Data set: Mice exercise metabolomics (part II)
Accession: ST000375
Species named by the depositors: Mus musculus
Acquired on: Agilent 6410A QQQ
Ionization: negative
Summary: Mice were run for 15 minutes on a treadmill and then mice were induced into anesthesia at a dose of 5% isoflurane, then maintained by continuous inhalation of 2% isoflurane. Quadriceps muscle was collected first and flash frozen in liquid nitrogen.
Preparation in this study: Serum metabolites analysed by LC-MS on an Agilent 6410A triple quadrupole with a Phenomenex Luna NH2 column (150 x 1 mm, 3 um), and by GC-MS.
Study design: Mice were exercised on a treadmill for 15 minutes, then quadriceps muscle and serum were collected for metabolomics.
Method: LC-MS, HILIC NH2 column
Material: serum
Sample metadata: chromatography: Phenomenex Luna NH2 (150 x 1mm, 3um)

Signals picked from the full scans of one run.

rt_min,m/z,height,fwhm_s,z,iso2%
31.11,284.272,7.4e2,18,-,-
31.13,325.023,1.7e3,29,-,-
31.13,196.907,9.0e2,21,-,-
31.15,227.205,1.3e3,42,-,-
31.16,364.891,1.1e3,11,-,-
31.16,313.911,7.7e2,21,-,-
31.18,230.990,9.3e2,44,-,-
31.18,329.099,7.3e2,10,-,-
31.20,1033.984,7.3e2,64,-,-
31.21,855.979,8.2e2,46,-,-
31.23,177.044,1.2e3,28,-,-
31.25,272.888,1.7e3,44,-,-
31.25,196.905,9.6e2,16,-,-
31.26,136.939,1.2e3,18,-,-
31.26,274.057,1.0e3,5,-,-
31.26,135.972,7.4e2,13,-,-
31.28,136.895,9.0e2,46,-,-
31.28,262.067,7.8e2,13,-,-
31.28,214.920,6.8e2,11,-,-
31.30,234.925,1.9e3,23,-,-
31.30,417.077,1.3e3,19,-,-
31.31,235.185,1.4e3,94,-,-
31.31,214.917,8.8e2,28,-,-
31.31,271.088,8.5e2,66,-,-
31.31,327.018,7.6e2,11,-,-
31.33,310.906,7.8e2,90,-,-
31.35,364.895,9.3e2,4,-,-
31.35,259.926,7.5e2,14,-,-
31.36,233.927,2.0e3,83,-,-
31.36,209.067,1.0e3,7,-,-
31.36,174.061,7.9e2,6,-,-
31.36,335.907,7.1e2,65,-,-
31.36,250.044,6.7e2,14,-,-
31.40,129.094,9.6e2,10,-,-
31.40,225.082,7.9e2,10,-,-
31.41,694.959,1.0e3,122,-,-
31.41,289.912,7.1e2,11,-,-
31.43,337.903,9.1e2,18,-,-
31.43,284.269,7.8e2,10,-,-
31.43,253.018,7.5e2,18,-,-
31.43,275.110,7.3e2,18,-,-
31.45,234.008,9.9e2,8,-,-
31.46,160.847,6.9e2,9,-,-
31.48,259.922,8.7e2,7,-,-
31.48,174.961,8.2e2,20,-,-
31.50,177.043,1.2e3,13,-,-
31.50,195.037,8.8e2,31,-,-
31.50,956.242,6.9e2,8,-,-
31.51,193.058,1.8e3,33,-,-
31.51,271.160,1.2e3,39,-,-
31.53,287.915,1.2e3,85,-,-
31.53,330.978,9.1e2,30,-,-
31.53,327.023,8.1e2,11,-,-
31.55,199.172,1.2e3,97,-,-
31.55,364.890,9.8e2,10,-,-
31.55,241.221,9.0e2,50,-,-
31.55,276.935,7.3e2,38,-,-
31.55,135.973,6.6e2,14,-,-
31.56,272.886,1.6e3,66,-,-
31.56,234.008,8.9e2,11,-,-
31.58,234.930,1.7e3,11,-,-
31.58,121.035,1.1e3,11,-,-
31.58,177.048,1.1e3,14,-,-
31.58,190.019,7.6e2,68,-,-
31.60,195.814,1.9e3,78,-,-
31.60,259.929,7.2e2,9,-,-
31.60,334.154,7.1e2,6,-,-
31.60,211.935,7.1e2,42,-,-
31.63,230.990,1.1e3,26,-,-
31.63,250.043,7.3e2,19,-,-
31.66,265.152,1.6e3,31,-,-
31.66,314.910,1.1e3,15,-,-
31.66,180.994,9.9e2,64,-,-
31.68,121.033,1.2e3,70,-,-
31.68,257.928,1.0e3,73,-,-
31.68,396.866,8.4e2,47,-,-
31.68,311.911,8.0e2,34,-,-
31.68,225.082,6.9e2,17,-,-
31.70,194.908,1.9e3,24,-,-
31.70,134.897,1.9e3,61,-,-
31.70,284.271,7.5e2,28,-,-
31.71,262.071,6.9e2,15,-,-
31.73,330.921,1.9e3,49,-,-
31.73,235.182,1.1e3,8,-,-
31.75,339.037,1.3e3,83,-,-
31.76,271.091,8.9e2,10,-,-
31.76,198.955,7.0e2,8,-,-
31.78,227.206,1.5e3,42,-,-
31.78,352.862,8.7e2,22,-,-
31.78,968.002,7.8e2,81,-,-
31.78,141.020,7.7e2,10,-,-
31.80,332.918,9.3e2,55,-,-
31.80,195.908,6.6e2,29,-,-
31.81,174.955,9.4e2,10,-,-
31.81,394.981,6.9e2,13,-,-
31.83,115.079,1.9e3,93,-,-
31.83,248.046,1.6e3,71,-,-
31.83,263.058,1.4e3,76,-,-
31.83,209.072,1.1e3,6,-,-
31.86,136.939,1.2e3,42,-,-
31.86,276.936,7.6e2,16,-,-
31.86,211.069,7.2e2,29,-,-
31.88,143.112,1.5e3,8,-,-
31.88,174.959,1.0e3,28,-,-
31.88,214.917,9.0e2,21,-,-
31.91,177.043,1.1e3,29,-,-
31.93,330.973,8.3e2,20,-,-
31.93,705.987,7.3e2,12,-,-
31.93,225.081,7.0e2,8,-,-
31.93,195.036,6.9e2,24,-,-
31.95,194.911,2.0e3,30,-,-
31.98,143.110,2.0e3,73,-,-
31.98,198.957,7.3e2,67,-,-
31.98,262.067,7.1e2,9,-,-
31.99,199.808,9.8e2,13,-,-
31.99,337.903,7.3e2,13,-,-
32.01,274.058,1.1e3,6,-,-
32.01,209.069,9.8e2,9,-,-
32.01,250.041,7.5e2,5,-,-
32.03,129.095,9.9e2,18,-,-
32.03,196.907,8.9e2,45,-,-
32.03,234.006,8.8e2,12,-,-
32.06,292.898,8.0e2,22,-,-
32.06,334.156,7.8e2,7,-,-
32.08,330.923,1.6e3,16,1,-
32.09,271.161,1.0e3,23,-,-
32.09,173.961,7.9e2,27,-,-
32.09,365.033,7.2e2,48,-,-
32.11,325.024,1.6e3,51,-,-
32.13,195.036,9.1e2,25,-,-
32.16,259.923,8.4e2,32,-,-
32.19,345.092,1.0e3,49,-,-
32.19,332.918,8.7e2,28,-,-
32.19,316.065,7.2e2,23,-,-
32.21,444.983,6.7e2,19,-,-
32.23,241.222,9.9e2,20,-,-
32.24,330.983,8.0e2,4,-,-
32.26,265.152,1.2e3,14,-,-
32.26,136.939,1.2e3,31,-,-
32.26,130.998,8.7e2,9,-,-
32.26,794.948,7.3e2,44,-,-
32.28,234.926,1.7e3,8,-,-
32.28,330.084,7.9e2,26,-,-
32.28,136.894,7.9e2,46,-,-
32.28,284.273,6.7e2,7,-,-
32.29,233.930,1.7e3,11,-,-
32.29,280.989,9.6e2,9,-,-
32.29,257.929,7.9e2,10,-,-
32.31,336.899,2.2e3,32,-,-
32.31,248.045,1.6e3,17,-,-
32.31,121.031,1.2e3,9,-,-
32.31,271.087,7.9e2,37,-,-
32.33,209.068,1.1e3,31,-,-
32.33,141.021,7.5e2,10,-,-
32.36,330.920,1.7e3,38,-,-
32.38,234.924,1.6e3,8,-,-
32.38,325.022,1.5e3,43,-,-
32.38,292.894,9.5e2,26,-,-
32.38,199.806,8.3e2,19,-,-
32.38,250.040,6.8e2,17,-,-
32.39,208.077,1.8e3,16,-,-
32.39,209.072,8.3e2,15,-,-
32.39,257.926,7.6e2,5,-,-
32.41,171.141,1.9e3,100,1,-
32.41,274.054,1.4e3,77,-,-
32.41,209.935,1.1e3,9,-,-
32.41,241.217,9.9e2,6,-,-
32.41,230.990,9.1e2,14,-,-
32.41,130.994,7.7e2,15,-,-
32.41,275.111,7.4e2,22,-,-
32.41,956.240,7.2e2,13,-,-
32.41,162.840,7.0e2,7,-,-
32.43,173.959,8.6e2,44,-,-
32.44,180.993,9.1e2,18,-,-
32.44,365.030,7.4e2,29,-,-
32.46,227.203,1.1e3,5,-,-
32.46,162.843,9.8e2,59,-,-
32.46,271.164,8.7e2,20,-,-
32.46,337.902,7.0e2,52,-,-
32.48,134.897,2.1e3,20,-,-
32.48,336.904,1.8e3,8,-,-
32.48,417.075,1.5e3,148,-,-
32.48,287.915,1.2e3,24,-,-
32.48,364.892,1.0e3,95,-,-
32.48,136.895,7.0e2,9,-,-
32.48,435.086,6.8e2,52,-,-
32.49,194.909,2.1e3,19,-,-
32.49,209.940,1.4e3,28,-,-
32.49,234.005,1.1e3,23,-,-
32.49,214.916,8.3e2,28,-,-
32.51,259.925,7.1e2,23,-,-
32.53,171.144,1.5e3,8,-,-
32.53,248.048,1.5e3,14,-,-
32.53,257.930,9.0e2,13,-,-
32.53,284.272,7.6e2,12,-,-
32.54,314.908,1.4e3,87,-,-
32.56,115.078,1.8e3,20,-,-
32.56,313.911,8.3e2,44,-,-
32.56,388.133,7.5e2,39,-,-
32.58,196.903,6.8e2,12,-,-
32.59,265.154,1.2e3,10,-,-
32.59,310.907,6.9e2,12,-,-
32.61,330.923,1.7e3,71,-,-
32.61,234.927,1.7e3,13,-,-
32.61,280.989,9.3e2,9,-,-
32.61,332.922,7.3e2,14,-,-
32.63,193.054,1.7e3,8,-,-
32.64,311.912,7.8e2,31,-,-
32.66,330.980,8.1e2,12,-,-
32.68,327.019,7.1e2,14,-,-
32.68,180.997,7.0e2,10,-,-
32.69,197.813,1.8e3,8,-,-
32.69,227.206,1.2e3,16,-,-
32.69,174.958,9.4e2,40,-,-
32.69,257.926,8.7e2,8,-,-
32.71,214.916,7.5e2,4,-,-
32.73,233.925,1.7e3,17,-,-
32.73,265.150,1.1e3,50,-,-
32.73,444.975,7.0e2,7,-,-
32.74,208.073,2.0e3,24,-,-
32.74,250.982,7.4e2,17,-,-
32.76,234.924,1.7e3,10,-,-
32.76,396.863,7.0e2,13,-,-
32.78,241.218,7.9e2,4,-,-
32.78,326.030,6.8e2,7,-,-
32.79,271.085,8.7e2,12,-,-
32.79,275.105,7.1e2,10,-,-
32.81,311.913,9.0e2,76,-,-
32.81,327.021,8.2e2,32,-,-
32.81,225.084,7.6e2,35,-,-
32.84,271.159,1.1e3,25,-,-
32.86,259.923,7.4e2,50,-,-
32.88,177.042,1.1e3,24,-,-
32.88,160.847,8.1e2,9,-,-
32.88,185.156,7.4e2,10,-,-
32.89,214.922,8.2e2,11,-,-
32.91,234.925,2.2e3,30,-,-
32.91,339.036,1.3e3,43,-,-
32.91,227.206,1.1e3,15,-,-
32.91,257.930,9.4e2,14,-,-
32.91,335.903,6.7e2,13,-,-
32.93,332.918,1.2e3,36,-,-
32.93,313.911,8.0e2,26,-,-
32.94,230.989,1.2e3,36,-,-
32.94,129.095,1.0e3,33,-,-
32.94,334.152,7.7e2,16,-,-
32.94,284.271,7.1e2,29,-,-
32.96,209.936,1.3e3,29,-,-
32.96,272.889,1.2e3,11,-,-
32.96,326.034,8.7e2,12,-,-
32.98,263.058,1.3e3,58,-,-
32.99,262.066,6.7e2,27,-,-
33.01,256.240,1.7e3,79,-,-
33.01,806.989,8.6e2,88,-,-
33.01,330.978,7.6e2,11,-,-
33.03,287.913,1.3e3,39,-,-
33.03,214.917,8.6e2,21,-,-
33.04,199.175,9.9e2,18,-,-
33.04,271.162,9.7e2,16,-,-
33.06,130.994,1.1e3,42,-,-
33.06,196.906,9.5e2,29,-,-
33.06,135.972,7.6e2,7,-,-
33.08,180.994,8.4e2,13,-,-
33.09,235.182,1.0e3,19,-,-
33.09,198.958,7.4e2,26,-,-
33.11,195.813,2.0e3,69,-,-
33.11,227.203,1.3e3,37,-,-
33.11,136.938,1.2e3,37,-,-
33.13,250.043,7.1e2,56,-,-
33.13,253.019,6.7e2,8,-,-
33.14,134.897,2.1e3,95,-,-
33.14,364.889,1.1e3,32,-,-
33.16,194.908,2.2e3,37,-,-
33.18,199.808,1.2e3,59,-,-
33.18,185.158,7.6e2,20,-,-
33.19,280.986,1.1e3,35,-,-
33.19,234.005,8.8e2,20,-,-
33.21,274.055,1.3e3,45,-,-
33.21,177.044,1.3e3,86,-,-
33.21,211.936,6.9e2,11,-,-
33.23,115.079,1.8e3,92,-,-
33.23,272.884,1.2e3,37,-,-
33.23,345.092,1.0e3,71,-,-
33.23,794.949,7.7e2,101,-,-
33.23,705.997,6.6e2,22,-,-
33.24,197.810,2.2e3,60,-,-
33.24,806.991,8.2e2,16,-,-
33.24,141.020,7.2e2,66,-,-
33.26,180.991,9.6e2,9,-,-
33.26,160.844,9.4e2,20,-,-
33.26,268.903,6.7e2,23,-,-
33.28,173.961,7.9e2,20,-,-
33.28,196.903,7.7e2,11,-,-
33.28,330.083,7.2e2,41,-,-
33.28,276.052,6.9e2,14,-,-
33.29,248.046,1.8e3,43,-,-
33.29,330.976,8.7e2,13,-,-
33.29,332.915,8.2e2,8,-,-
33.29,380.976,7.3e2,49,-,-
33.31,336.901,1.9e3,57,-,-
33.31,143.110,1.9e3,49,-,-
33.31,276.933,6.9e2,8,-,-
33.33,121.031,1.5e3,71,-,-
33.33,271.159,8.4e2,24,-,-
33.36,329.097,8.7e2,100,-,-
33.36,331.101,6.6e2,18,-,-
33.38,341.033,9.0e2,10,-,-
33.38,313.912,7.1e2,17,-,-
33.39,129.094,9.3e2,24,-,-
33.43,233.927,1.7e3,73,-,-
33.43,256.238,1.5e3,91,-,-
33.43,227.203,1.2e3,20,-,-
33.44,209.938,1.6e3,23,-,-
33.46,197.808,2.3e3,9,-,-
33.46,262.065,6.6e2,12,-,-
33.48,272.888,1.0e3,15,-,-
33.48,332.918,9.0e2,6,-,-
33.48,129.097,8.2e2,13,-,-
33.49,325.022,1.9e3,51,-,-
33.49,284.269,6.7e2,6,-,-
33.51,287.914,1.1e3,58,-,-
33.51,275.114,7.2e2,13,-,-
33.51,494.972,6.9e2,29,-,-
33.53,234.924,1.7e3,57,-,-
33.53,271.087,8.6e2,39,-,-
33.54,209.941,1.2e3,8,-,-
33.54,135.976,7.4e2,13,-,-
33.54,329.098,7.1e2,7,-,-
33.56,211.934,7.3e2,24,-,-
33.56,334.148,7.3e2,17,-,-
33.58,209.070,1.2e3,39,-,-
33.58,280.985,1.2e3,13,-,-
33.58,364.893,8.4e2,20,-,-
33.59,230.988,1.1e3,75,-,-
33.59,180.993,9.5e2,26,-,-
33.61,329.094,8.5e2,21,-,-
33.61,544.966,6.7e2,76,-,-
33.63,272.883,1.2e3,23,-,-
33.63,292.894,9.4e2,103,-,-
33.64,173.957,8.1e2,6,-,-
33.64,136.894,8.0e2,63,-,-
33.66,259.921,6.9e2,16,-,-
33.68,162.840,9.7e2,8,-,-
33.68,190.015,7.5e2,13,-,-
33.68,234.008,7.3e2,15,-,-
33.69,327.020,8.3e2,11,-,-
33.69,352.860,6.7e2,36,-,-
33.71,235.184,1.4e3,65,-,-
33.71,199.173,1.3e3,52,-,-
33.71,195.036,8.0e2,16,-,-
33.71,268.903,7.0e2,47,-,-
33.71,331.103,6.6e2,5,-,-
33.73,314.910,1.2e3,25,-,-
33.73,234.005,8.6e2,7,-,-
33.74,257.927,9.4e2,37,-,-
33.76,248.044,1.7e3,19,-,-
33.78,380.979,6.9e2,14,-,-
33.79,310.904,6.7e2,71,-,-
33.81,271.090,9.2e2,15,-,-
33.81,214.918,7.8e2,11,-,-
33.81,337.900,7.1e2,12,-,-
33.84,347.089,6.7e2,10,-,-
33.86,331.925,6.7e2,12,-,-
33.88,171.103,7.9e2,14,-,-
33.88,316.063,6.9e2,16,-,-
33.89,330.923,1.6e3,22,-,-
33.89,141.019,9.5e2,36,-,-
33.91,274.054,1.4e3,34,-,-
33.93,364.892,7.6e2,17,-,-
33.94,225.084,7.4e2,14,-,-
33.96,332.920,8.6e2,15,-,-
33.98,265.149,8.1e2,9,-,-
33.98,234.001,7.4e2,5,-,-
33.99,330.084,7.3e2,29,-,-
34.01,417.073,1.4e3,30,-,-
34.01,280.984,9.4e2,15,-,-
34.01,311.910,7.9e2,10,-,-
34.04,336.900,1.7e3,39,-,-
34.06,235.185,1.4e3,29,-,-
34.06,271.092,8.6e2,4,-,-
34.06,146.027,7.2e2,87,-,-
34.06,284.273,6.8e2,18,-,-
34.08,265.151,1.1e3,51,-,-
34.09,173.960,9.1e2,42,-,-
34.09,316.069,7.7e2,34,-,-
34.11,225.080,8.1e2,42,-,-
34.14,227.206,1.2e3,14,-,-
34.14,174.958,9.8e2,83,-,-
34.14,121.033,9.2e2,8,-,-
34.16,130.995,1.1e3,73,-,-
34.18,325.023,1.9e3,36,-,-
34.18,263.056,1.6e3,39,-,-
34.18,794.957,7.7e2,11,-,-
34.18,196.907,7.5e2,17,-,-
34.18,253.019,7.4e2,15,-,-
34.19,143.109,1.9e3,59,-,-
34.19,314.907,1.3e3,57,-,-
34.19,280.987,8.5e2,10,-,-
34.19,211.934,7.9e2,19,-,-
34.23,271.160,1.2e3,38,-,-
